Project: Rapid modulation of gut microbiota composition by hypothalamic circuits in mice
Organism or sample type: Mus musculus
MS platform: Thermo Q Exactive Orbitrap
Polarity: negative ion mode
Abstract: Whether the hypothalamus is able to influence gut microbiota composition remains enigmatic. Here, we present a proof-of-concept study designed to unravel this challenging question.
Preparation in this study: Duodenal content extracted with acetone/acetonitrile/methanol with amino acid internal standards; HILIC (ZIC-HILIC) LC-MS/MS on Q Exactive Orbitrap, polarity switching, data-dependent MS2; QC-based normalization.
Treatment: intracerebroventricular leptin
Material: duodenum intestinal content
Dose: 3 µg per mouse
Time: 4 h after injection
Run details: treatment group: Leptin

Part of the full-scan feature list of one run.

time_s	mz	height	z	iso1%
800	317.110	2.7e5	-	-
800	289.115	2.1e5	-	-
800	390.163	1.7e5	-	-
800	361.137	6.1e4	-	-
800	291.943	4.4e4	-	-
800	136.053	2.4e4	-	-
804	91.027	3.7e5	-	-
804	255.010	9.6e4	-	-
804	354.073	8.0e4	-	-
804	135.046	3.1e4	-	-
804	165.076	2.9e4	-	-
807	273.020	5.1e5	-	-
807	292.072	3.7e5	-	-
807	370.089	3.4e5	1	12
807	319.091	2.8e5	-	-
807	333.059	1.4e5	-	-
810	75.527	2.2e5	-	-
810	294.070	1.1e5	-	-
810	447.095	8.2e4	-	-
810	313.099	4.4e4	-	-
810	152.997	4.1e4	-	-
810	160.045	3.3e4	-	-
810	216.136	2.4e4	-	-
813	386.033	9.8e5	1	15
813	317.010	1.3e5	-	-
813	134.051	3.6e4	-	-
816	366.215	2.6e5	-	-
816	314.012	2.5e5	-	-
816	371.267	1.4e5	-	-
816	90.994	1.0e5	-	-
816	138.986	9.0e4	-	-
816	84.944	4.3e4	-	-
816	162.057	3.9e4	-	-
816	188.983	3.8e4	-	-
816	184.074	3.6e4	-	-
816	451.270	2.9e4	-	-
819	262.104	2.5e5	-	-
819	385.257	1.3e5	-	-
819	418.158	1.3e5	-	-
819	303.131	1.1e5	-	-
